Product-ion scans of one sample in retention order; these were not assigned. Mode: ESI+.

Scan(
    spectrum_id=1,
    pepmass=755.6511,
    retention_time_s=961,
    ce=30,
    msms=[(93.070, 15), (184.073, 100), (363.289, 58), (364.293, 52), (393.300, 26), (542.847, 17), (615.571, 22)]
)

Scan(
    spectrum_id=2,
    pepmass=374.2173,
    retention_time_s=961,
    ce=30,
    msms=[(52.928, 27), (59.060, 29), (88.112, 100), (111.081, 25), (201.048, 28), (243.098, 27)]
)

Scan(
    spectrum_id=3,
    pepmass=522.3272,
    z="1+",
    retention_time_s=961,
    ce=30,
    msms=[(59.060, 71), (68.139, 65), (88.112, 100), (114.369, 67), (118.181, 74), (134.285, 64)]
)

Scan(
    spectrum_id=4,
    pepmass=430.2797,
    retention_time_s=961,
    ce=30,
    msms=[(59.060, 23), (88.112, 100), (102.128, 44), (326.200, 21)]
)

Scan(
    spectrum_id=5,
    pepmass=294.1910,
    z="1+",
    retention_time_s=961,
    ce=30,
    msms=[(66.916, 95), (105.983, 88), (201.027, 100), (276.811, 87)]
)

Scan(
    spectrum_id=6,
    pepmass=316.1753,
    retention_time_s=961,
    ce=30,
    msms=[(63.544, 92), (102.881, 93), (127.667, 82), (131.452, 100), (293.139, 88)]
)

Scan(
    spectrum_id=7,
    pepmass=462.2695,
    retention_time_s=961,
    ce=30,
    msms=[(61.899, 26), (88.112, 100), (97.065, 33), (102.127, 49)]
)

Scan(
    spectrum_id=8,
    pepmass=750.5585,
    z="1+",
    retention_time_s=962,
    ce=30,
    msms=[(88.112, 100)]
)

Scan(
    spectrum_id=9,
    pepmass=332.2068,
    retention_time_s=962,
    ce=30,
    msms=[(88.112, 100), (155.861, 50), (169.085, 57), (245.303, 41)]
)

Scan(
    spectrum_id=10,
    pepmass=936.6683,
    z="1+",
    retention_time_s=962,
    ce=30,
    msms=[(158.152, 18), (174.055, 53), (248.127, 100), (326.155, 19), (329.270, 18), (427.405, 21), (591.571, 23)]
)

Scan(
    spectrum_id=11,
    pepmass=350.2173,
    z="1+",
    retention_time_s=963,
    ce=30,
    msms=[(67.500, 100), (129.462, 92)]
)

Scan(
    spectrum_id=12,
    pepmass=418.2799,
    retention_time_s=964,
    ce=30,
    msms=[(59.060, 97), (88.112, 100), (114.988, 35), (320.149, 37), (398.870, 34)]
)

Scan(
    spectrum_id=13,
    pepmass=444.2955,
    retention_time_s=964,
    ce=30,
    msms=[(59.060, 45), (88.112, 100), (93.982, 29), (102.127, 41)]
)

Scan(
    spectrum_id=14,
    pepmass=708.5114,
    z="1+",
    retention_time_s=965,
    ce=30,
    msms=[(90.061, 7), (237.295, 6), (273.058, 8), (431.320, 7), (439.205, 17), (495.265, 100), (495.348, 11), (496.268, 9), (551.330, 100), (552.334, 17), (607.391, 87), (608.396, 7), (663.451, 36)]
)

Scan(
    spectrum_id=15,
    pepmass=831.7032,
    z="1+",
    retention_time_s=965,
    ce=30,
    msms=[(184.074, 13), (221.774, 6), (227.167, 7), (238.254, 17), (250.253, 100), (425.889, 6), (576.569, 10), (588.574, 32), (606.582, 13), (768.638, 11)]
)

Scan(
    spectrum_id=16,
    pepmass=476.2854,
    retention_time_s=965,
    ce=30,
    msms=[(54.034, 44), (59.060, 100), (88.112, 71), (90.892, 47), (145.824, 42), (323.717, 44), (382.960, 49)]
)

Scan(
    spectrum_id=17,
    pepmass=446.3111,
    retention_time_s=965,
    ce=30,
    msms=[(88.112, 100), (102.128, 44), (181.948, 26), (242.247, 25)]
)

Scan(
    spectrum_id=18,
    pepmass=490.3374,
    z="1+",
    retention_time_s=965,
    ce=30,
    msms=[(59.060, 54), (88.112, 100), (101.103, 23), (102.127, 37)]
)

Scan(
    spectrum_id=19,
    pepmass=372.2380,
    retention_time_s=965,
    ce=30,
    msms=[(88.112, 100), (89.074, 32), (95.119, 35), (250.862, 30)]
)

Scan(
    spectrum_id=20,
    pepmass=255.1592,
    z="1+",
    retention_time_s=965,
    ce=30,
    msms=[(82.348, 98), (112.463, 99), (113.089, 100)]
)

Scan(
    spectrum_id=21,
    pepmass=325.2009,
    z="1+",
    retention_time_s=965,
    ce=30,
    msms=[(70.720, 87), (88.825, 100), (96.489, 92)]
)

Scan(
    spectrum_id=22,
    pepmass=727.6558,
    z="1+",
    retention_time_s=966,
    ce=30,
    msms=[(86.138, 91), (114.635, 94), (198.718, 89), (528.963, 100), (553.036, 94), (556.586, 99)]
)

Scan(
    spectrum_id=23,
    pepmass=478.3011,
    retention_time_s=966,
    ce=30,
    msms=[(59.060, 12), (79.133, 5), (88.112, 100), (93.705, 5), (95.547, 6), (109.269, 5), (264.293, 5)]
)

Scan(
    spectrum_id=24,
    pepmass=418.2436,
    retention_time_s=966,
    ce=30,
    msms=[(81.018, 35), (88.112, 100), (239.992, 34), (355.996, 34)]
)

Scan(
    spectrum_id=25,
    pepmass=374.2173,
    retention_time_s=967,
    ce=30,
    msms=[(73.034, 36), (88.112, 100), (114.005, 37), (157.002, 40), (215.267, 38), (292.029, 34)]
)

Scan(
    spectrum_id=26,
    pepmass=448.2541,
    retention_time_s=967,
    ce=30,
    msms=[(88.112, 100), (97.064, 16), (231.960, 14), (264.995, 15)]
)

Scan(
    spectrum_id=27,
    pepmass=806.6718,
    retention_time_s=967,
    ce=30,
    msms=[(86.096, 4), (184.073, 100), (185.076, 34), (186.078, 19)]
)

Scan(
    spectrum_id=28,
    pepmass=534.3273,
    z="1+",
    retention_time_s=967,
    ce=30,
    msms=[(58.956, 85), (356.316, 100), (407.334, 89), (528.690, 77)]
)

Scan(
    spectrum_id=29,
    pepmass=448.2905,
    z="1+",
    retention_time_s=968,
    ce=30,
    msms=[(59.060, 26), (69.083, 14), (88.112, 100), (169.904, 14)]
)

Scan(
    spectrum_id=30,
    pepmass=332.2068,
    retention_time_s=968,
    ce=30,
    msms=[(53.533, 52), (69.480, 49), (88.112, 100), (112.961, 55), (141.942, 42), (149.709, 47), (171.238, 49)]
)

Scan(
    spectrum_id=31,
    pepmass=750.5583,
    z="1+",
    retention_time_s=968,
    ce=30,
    msms=[(88.112, 100)]
)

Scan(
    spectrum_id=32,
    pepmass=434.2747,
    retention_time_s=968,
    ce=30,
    msms=[(59.060, 75), (74.096, 40), (88.112, 100), (93.568, 29), (107.672, 30), (242.377, 30), (321.460, 33)]
)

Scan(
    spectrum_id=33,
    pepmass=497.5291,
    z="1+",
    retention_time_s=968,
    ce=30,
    msms=[(59.060, 100), (177.940, 36), (372.143, 42), (460.319, 36)]
)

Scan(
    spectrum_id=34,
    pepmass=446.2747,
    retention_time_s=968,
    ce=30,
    msms=[(59.060, 33), (59.295, 25), (63.228, 22), (88.112, 100), (102.127, 36), (170.517, 22), (211.436, 22)]
)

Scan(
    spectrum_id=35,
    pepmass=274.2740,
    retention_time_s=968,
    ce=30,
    msms=[(55.690, 13), (75.432, 13), (101.049, 14), (101.250, 13), (138.765, 14), (193.123, 19), (274.274, 100)]
)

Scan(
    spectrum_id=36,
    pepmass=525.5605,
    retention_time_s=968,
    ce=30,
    msms=[(59.061, 40), (75.894, 33), (89.060, 96), (95.085, 38), (106.037, 35), (133.086, 100), (177.113, 41)]
)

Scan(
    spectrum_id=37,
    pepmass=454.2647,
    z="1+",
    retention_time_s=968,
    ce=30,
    msms=[(88.112, 100), (129.617, 96), (211.577, 95)]
)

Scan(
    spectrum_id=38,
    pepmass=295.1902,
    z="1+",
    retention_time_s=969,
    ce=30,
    msms=[(50.109, 92), (52.692, 80), (63.206, 89), (94.097, 87), (138.625, 100), (139.876, 90), (187.614, 89)]
)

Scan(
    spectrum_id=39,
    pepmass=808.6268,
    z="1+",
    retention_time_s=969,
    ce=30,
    msms=[(156.038, 1), (184.073, 2), (250.152, 1), (725.912, 1), (808.626, 100)]
)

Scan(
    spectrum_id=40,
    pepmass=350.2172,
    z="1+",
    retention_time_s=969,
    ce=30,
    msms=[(67.034, 100), (67.963, 76), (72.487, 82), (76.655, 78), (84.637, 86), (196.640, 81), (215.522, 80)]
)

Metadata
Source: Caenorhabditis elegans
Acquired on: Thermo Orbitrap ID-X Tribrid
Sample: method: positive mode lipidomics, C18; time: day 1 adult; material: whole worms (day 1 adults); medium: NGM plates with OP50, 51 mM NaCl; genotype: osm-8(dr170) mutant; chromatography: Reversed phase; Thermo Accucore Vanquish C18+ UHPLC (100 x 2.1mm, 1.5um)
Dataset: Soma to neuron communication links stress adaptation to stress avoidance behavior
